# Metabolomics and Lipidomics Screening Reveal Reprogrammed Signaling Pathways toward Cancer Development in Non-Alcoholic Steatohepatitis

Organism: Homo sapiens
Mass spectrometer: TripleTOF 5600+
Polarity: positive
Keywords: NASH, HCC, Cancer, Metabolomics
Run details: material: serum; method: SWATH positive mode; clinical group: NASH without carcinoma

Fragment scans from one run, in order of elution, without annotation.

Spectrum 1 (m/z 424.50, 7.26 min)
>50% | 409.182
15-50% | 410.186, 411.221
<15% | 73.045, 87.044, 112.893, 129.104, 133.087, 147.069, 149.023, 156.069, 185.115, 193.086, 194.093, 207.033, 209.085, 211.095, 221.080, 223.087, 247.125, 295.099, 296.087, 341.020, 385.146, 387.147, 391.187, 395.225, 401.240, 408.162, 408.755, 412.208, 413.205, 415.092, 421.122

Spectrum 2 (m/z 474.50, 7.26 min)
>50% | 147.066, 207.034, 341.024, 445.123
15-50% | 73.048, 112.898, 221.087, 281.049, 295.105, 324.987, 342.022, 343.020, 369.125, 429.090, 430.098, 445.269, 446.126, 447.121, 467.250, 469.235
<15% | 114.892, 133.087, 148.062, 208.034, 222.092, 265.021, 267.000, 296.109, 301.133, 370.121, 431.087, 454.182, 459.174, 462.158, 462.296, 465.358

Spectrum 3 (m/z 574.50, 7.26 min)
>50% | 221.086, 554.297, 557.144, 557.252, 565.311
15-50% | 112.895, 137.063, 147.077, 208.037, 219.021, 281.047, 284.109, 312.115, 370.128, 371.098, 372.122, 521.277, 550.229, 550.285, 551.216, 553.234, 558.081, 561.286, 566.284, 572.248
<15% | 222.083, 223.084, 235.094, 241.156, 302.758, 317.107, 399.161, 417.233, 500.880, 555.165

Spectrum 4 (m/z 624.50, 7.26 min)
>50% | 355.069, 610.184, 612.181
15-50% | 221.086, 356.072, 357.069, 611.185, 613.192
<15% | 112.895, 114.895, 147.072, 207.037, 222.085, 223.096, 250.913, 267.002, 267.993, 271.060, 281.053, 283.046, 400.991, 415.030, 415.055, 447.091, 604.804, 607.632, 610.630, 611.341, 613.282, 614.180, 614.265, 615.185, 615.269, 616.166, 616.191, 618.803

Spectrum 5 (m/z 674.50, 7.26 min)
>50% | 341.019, 355.064, 429.088, 430.084, 657.333, 658.341, 665.388, 667.288, 671.325
15-50% | 112.896, 221.080, 256.847, 295.110, 342.021, 343.020, 356.071, 357.060, 406.680, 431.088, 560.529, 625.755, 628.294, 654.338, 659.319, 659.391, 660.264, 664.096, 671.849, 672.325

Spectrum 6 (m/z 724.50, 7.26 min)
>50% | 705.161, 705.345, 713.315, 714.330, 715.800, 718.369, 719.369, 721.620
15-50% | 259.106, 292.120, 369.185, 705.376, 706.373, 707.381, 712.369, 712.885, 714.833, 722.224

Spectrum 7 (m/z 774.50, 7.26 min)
>50% | 758.216, 759.218, 760.220
15-50% | 203.055, 219.024, 281.060, 429.118, 749.315, 751.363, 751.497, 752.086, 752.396, 753.881, 754.365, 755.690, 755.888, 759.110, 765.377, 765.655, 766.410, 766.898, 768.353, 769.293, 769.708, 772.260

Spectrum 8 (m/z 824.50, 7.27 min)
>50% | 816.488, 817.483
15-50% | 355.073, 786.410, 801.414, 802.437, 804.641, 806.697, 807.082, 810.930, 814.403, 815.415, 818.493, 819.397, 819.740, 819.902, 820.412, 820.913, 822.391
<15% | 803.410

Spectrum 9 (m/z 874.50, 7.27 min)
>50% | 820.319, 850.771, 851.115, 851.434, 852.439, 854.440, 855.442, 855.933, 860.200, 860.950, 862.282, 862.456, 862.910, 863.412, 864.433, 865.146, 865.441, 869.943, 871.345
15-50% | 688.444, 855.277, 855.617, 856.425, 858.115, 858.437, 860.399, 861.924, 862.615, 863.931, 867.722, 868.387, 868.791, 868.962, 869.429, 869.611, 871.916

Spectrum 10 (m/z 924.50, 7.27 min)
>50% | 864.081, 888.633, 902.911, 904.457, 905.059, 905.438, 907.244, 913.010, 916.293, 917.499, 918.439, 919.437, 921.074, 921.490
15-50% | 112.893, 901.452, 901.550, 901.926, 906.374, 908.285, 910.151, 911.122, 914.417, 914.499, 917.578, 917.776

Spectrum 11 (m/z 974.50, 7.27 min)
>50% | 970.498
15-50% | 954.182, 956.818, 957.185, 957.517, 959.601, 960.178, 960.467, 961.408, 962.404, 965.141, 965.443, 970.161, 970.829, 971.167, 971.503
<15% | 952.824, 953.394, 956.489, 958.997, 966.043, 970.921, 971.811

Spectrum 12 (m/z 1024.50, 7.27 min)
>50% | 1002.142, 1009.724, 1009.923, 1010.130, 1010.325, 1010.528, 1013.916, 1015.133, 1017.924, 1018.132, 1018.336, 1018.532, 1018.736
15-50% | 1001.713, 1005.178, 1005.491, 1006.516, 1009.478, 1010.723, 1013.507, 1014.120, 1017.134, 1017.519, 1018.932, 1021.907, 1022.314, 1022.523, 1024.488

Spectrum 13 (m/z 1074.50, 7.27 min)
>50% | 1050.728, 1051.530, 1057.975, 1058.341, 1058.753, 1059.103, 1064.522, 1066.927, 1068.174, 1070.118
15-50% | 1042.142, 1050.930, 1051.125, 1051.337, 1054.329, 1054.531, 1054.729, 1054.910, 1055.124, 1055.520, 1056.405, 1058.977, 1059.359, 1060.499, 1062.712, 1062.883, 1063.133, 1063.283, 1063.542, 1063.850, 1065.260, 1067.953, 1068.461, 1069.500, 1069.926, 1071.286

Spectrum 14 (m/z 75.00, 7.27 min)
>50% | 59.050
15-50% | 69.045
<15% | 53.003, 53.039, 55.055, 60.048, 61.030, 61.042, 72.083, 73.070

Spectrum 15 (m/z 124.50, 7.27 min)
>50% | 118.085
15-50% | 58.065, 59.048, 59.071, 121.027
<15% | 55.053, 58.028, 60.044, 64.017, 65.037, 70.064, 71.050, 72.080, 73.066, 77.036, 79.053, 80.948, 81.067, 83.048, 84.043, 84.958, 91.055, 92.054, 93.034, 95.049, 102.092, 104.106, 105.069, 109.010, 113.107, 114.090, 115.079, 117.068, 119.090, 120.084, 121.081

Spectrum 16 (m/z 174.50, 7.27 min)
>50% | 70.066, 135.045, 149.024, 162.113
15-50% | 55.055, 58.066, 59.054, 65.039, 69.071, 84.082, 84.960, 85.030, 91.055, 93.068, 103.043, 105.071, 107.050, 116.070, 117.057, 118.086, 119.041, 120.081, 121.104, 128.053, 130.087, 133.064, 141.959, 142.074, 143.120, 145.051, 146.063, 157.098, 159.080, 161.103, 163.041, 171.103

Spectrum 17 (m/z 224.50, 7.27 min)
>50% | 85.028, 149.023, 184.075, 188.070
15-50% | 59.060, 111.117, 115.053, 118.063, 128.049, 129.069, 130.065, 143.073, 146.058, 156.078, 159.062, 160.075, 165.053, 177.053, 177.128, 187.098, 202.086, 203.052, 205.158, 206.166, 207.123, 214.090, 217.106, 219.173, 220.184, 222.113
<15% | 91.051, 117.064, 145.098, 163.071, 185.077, 189.075

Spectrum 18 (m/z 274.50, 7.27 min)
>50% | 149.025
<15% | 57.070, 104.109, 121.030, 125.002, 133.091, 150.028, 160.078, 161.096, 184.077, 201.048, 205.088, 221.019, 239.153, 257.105, 258.113, 259.115, 261.143

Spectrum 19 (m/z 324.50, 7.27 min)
>50% | 59.061, 69.070, 70.066, 89.058, 98.985, 111.115, 112.891, 133.086, 149.017, 153.067, 157.093, 174.991, 185.091, 197.929, 265.022, 301.143, 305.156, 316.212, 317.116, 319.172, 321.121
15-50% | 87.045, 121.069, 122.924, 126.066, 159.068, 199.183, 203.056, 212.845, 219.031, 274.124, 305.076, 307.139, 311.169, 315.212, 318.182

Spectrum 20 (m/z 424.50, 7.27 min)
>50% | 409.185
15-50% | 410.184
<15% | 112.894, 114.893, 133.086, 149.025, 193.086, 207.032, 221.087, 295.102, 401.224, 408.751, 411.189

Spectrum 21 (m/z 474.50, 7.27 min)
>50% | 221.085, 341.018, 429.091, 445.122, 467.246
15-50% | 147.066, 207.034, 281.054, 282.055, 295.107, 342.025, 369.122, 370.133, 430.094, 445.267, 446.129, 447.123, 459.164, 460.174, 461.162, 462.158, 462.288, 463.167, 468.251, 469.208
<15% | 133.087, 296.107, 343.019, 344.034, 371.126, 431.095, 446.283, 447.262, 448.116, 451.185, 472.234

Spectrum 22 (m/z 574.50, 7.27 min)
>50% | 555.220, 557.267, 570.293
15-50% | 112.896, 207.030, 217.072, 221.087, 222.085, 223.079, 224.083, 296.104, 302.753, 320.714, 346.133, 347.188, 351.192, 369.117, 372.099, 394.705, 403.726, 432.185, 453.200, 464.664, 535.193, 550.220, 556.140, 556.253, 558.270, 559.265, 565.188, 566.229, 568.271, 569.248, 571.126, 571.200, 571.339

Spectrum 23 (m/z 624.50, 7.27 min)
>50% | 355.069, 610.182, 611.188, 612.180
15-50% | 221.085, 356.066, 613.183
<15% | 112.894, 267.000, 271.061, 281.048, 282.054, 283.048, 295.095, 354.678, 357.069, 370.132, 400.993, 409.195, 415.039, 416.039, 417.037, 424.673, 444.145, 447.087, 512.565, 555.318, 578.137, 579.136, 601.270, 611.766, 614.158, 614.228, 615.159, 615.239, 617.347

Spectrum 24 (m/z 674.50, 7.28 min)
>50% | 341.010, 342.010, 429.090, 430.093, 431.095, 620.794, 654.306, 658.349, 662.318, 671.280
15-50% | 112.893, 114.892, 219.025, 221.081, 266.992, 304.743, 355.075, 356.074, 432.097, 534.569, 576.671, 651.842, 660.091, 661.187, 661.318, 662.066, 662.390

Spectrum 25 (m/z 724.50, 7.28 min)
>50% | 704.820, 704.885, 712.372
15-50% | 112.897, 114.893, 703.824, 704.037, 707.136, 708.328, 709.361, 709.695, 713.337, 720.336, 722.019, 722.389

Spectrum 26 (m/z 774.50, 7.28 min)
>50% | 755.878, 758.224, 759.238, 760.245
15-50% | 112.897, 504.115, 609.299, 748.363, 752.344, 753.887, 754.402, 754.743, 754.867, 755.407, 757.393, 760.383, 760.434, 761.251, 761.950, 762.427, 765.349, 765.893, 766.390, 767.366, 768.360, 768.430, 768.682, 770.930

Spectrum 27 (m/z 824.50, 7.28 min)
>50% | 806.384, 811.414, 816.478, 819.897, 820.404
15-50% | 658.479, 672.474, 797.337, 801.890, 804.051, 804.151, 804.875, 805.363, 807.025, 809.735, 812.385, 813.726, 813.911, 817.486, 818.447, 820.894, 821.440, 822.079

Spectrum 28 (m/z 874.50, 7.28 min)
>50% | 850.785, 851.422, 852.425, 854.436, 855.435, 859.395, 860.402, 861.127, 862.444, 864.499, 865.122, 865.440, 871.456, 872.419
15-50% | 851.122, 852.265, 852.817, 855.281, 855.922, 856.421, 862.746, 862.955, 863.125, 863.920, 864.456, 864.764, 864.906, 867.788, 868.622, 869.462, 872.106, 872.277, 872.807, 872.926

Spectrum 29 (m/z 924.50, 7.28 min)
>50% | 902.455, 902.728, 903.123, 904.769, 906.270, 906.424, 909.398, 912.538, 914.435, 919.448, 920.441, 920.777, 922.470
15-50% | 858.370, 883.478, 903.880, 905.452, 906.801, 907.239, 907.451, 907.677, 908.433, 909.192, 911.254, 911.826, 912.704, 915.455, 916.728, 918.468, 918.810, 921.413, 921.994

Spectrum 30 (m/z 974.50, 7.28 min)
>50% | 970.173, 970.503, 970.821, 971.164
15-50% | 948.398, 951.466, 951.895, 952.475, 952.863, 953.795, 954.841, 955.958, 956.832, 957.152, 957.446, 957.846, 957.955, 958.542, 958.925, 961.464, 965.466, 966.430, 966.532, 967.472, 970.711, 971.518

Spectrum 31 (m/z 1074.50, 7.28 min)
>50% | 1050.551, 1054.529, 1055.506, 1058.150, 1058.922, 1062.930, 1066.955
15-50% | 1029.840, 1050.732, 1050.902, 1051.127, 1053.885, 1054.090, 1055.133, 1056.104, 1057.458, 1058.501, 1058.730, 1059.519, 1059.742, 1060.564, 1061.882, 1063.530, 1063.763, 1064.335, 1064.769, 1064.904, 1065.327, 1066.143, 1066.532, 1067.342, 1067.716, 1069.843, 1070.508, 1071.112, 1071.507

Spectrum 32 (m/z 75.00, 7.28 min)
>50% | 59.049
15-50% | 61.036
<15% | 53.000, 53.037, 55.056, 56.050, 58.043, 60.048, 65.036, 69.043, 71.049, 72.076

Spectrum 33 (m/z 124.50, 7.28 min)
>50% | 118.086
15-50% | 58.064, 59.048
<15% | 55.053, 56.047, 57.032, 57.065, 59.071, 60.043, 65.037, 67.053, 70.063, 71.062, 72.080, 73.065, 77.037, 79.053, 84.043, 84.958, 85.061, 86.095, 89.059, 91.051, 93.057, 100.076, 102.089, 104.106, 106.067, 109.066, 114.090, 115.070, 117.064, 119.087, 121.025, 122.031, 122.090

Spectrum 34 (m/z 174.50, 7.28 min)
>50% | 135.044, 149.024, 162.110
15-50% | 70.066, 84.079, 91.052, 103.040, 107.076, 112.896, 115.053, 116.067, 118.083, 121.032, 128.052, 130.088, 133.064, 143.117, 146.063, 150.024, 153.121, 156.041, 157.096, 158.102, 163.039, 170.097, 171.113
<15% | 67.052, 77.039, 83.052, 93.069, 105.070, 117.062, 120.083, 149.115, 163.116, 165.088

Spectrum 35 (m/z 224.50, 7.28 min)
>50% | 85.029, 149.024, 160.076, 184.075, 187.096, 188.072, 205.158
15-50% | 57.071, 59.062, 93.071, 115.054, 117.064, 118.066, 128.054, 129.067, 130.066, 133.092, 145.103, 146.060, 156.082, 158.027, 159.069, 161.080, 165.054, 177.056, 189.077, 202.087, 203.055, 206.162, 209.155, 214.090, 217.109, 219.175, 220.181
<15% | 131.084, 144.083

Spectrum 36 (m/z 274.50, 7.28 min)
>50% | 149.022
<15% | 86.095, 104.106, 121.027, 125.000, 133.095, 150.026, 160.076, 205.085, 206.088, 221.119, 252.158, 258.109, 259.113

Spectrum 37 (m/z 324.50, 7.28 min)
>50% | 297.190, 301.141, 303.137, 305.158, 316.214, 317.111, 319.163
15-50% | 59.060, 89.059, 112.896, 133.085, 167.065, 177.114, 197.925, 199.164, 203.056, 223.069, 274.090, 283.172, 297.265, 298.192, 304.158, 305.060, 305.102, 307.250, 309.136, 309.212, 311.172, 311.241, 312.149, 313.166, 314.146, 318.111, 318.192, 321.131, 322.937

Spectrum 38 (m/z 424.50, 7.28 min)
>50% | 409.188
15-50% | 410.188, 411.185
<15% | 207.033, 211.094, 221.087, 295.110, 296.108, 385.160, 385.206, 386.213, 395.227, 402.241, 407.200, 408.744, 409.084, 412.181, 421.198

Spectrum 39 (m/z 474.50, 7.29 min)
>50% | 341.018, 429.089, 445.123, 445.266
15-50% | 147.063, 207.033, 221.084, 222.080, 281.052, 295.101, 342.020, 343.011, 369.125, 370.125, 430.086, 446.121, 447.117, 459.166, 462.145, 462.291, 463.140, 467.241, 469.195
<15% | 73.046, 148.066, 149.046, 208.034, 223.076, 282.054, 283.043, 297.107, 324.983, 355.063, 421.200, 431.097, 465.174

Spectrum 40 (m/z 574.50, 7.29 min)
>50% | 112.893, 189.085, 318.713, 551.236, 556.263, 557.076, 559.278, 566.123
15-50% | 175.074, 181.966, 221.082, 222.121, 233.071, 267.003, 279.170, 280.087, 281.049, 289.158, 298.834, 301.122, 312.800, 359.200, 370.127, 388.721, 494.582, 553.211, 554.170, 554.238, 568.251, 569.409
<15% | 114.893, 223.076, 416.037, 516.245, 535.174, 567.245
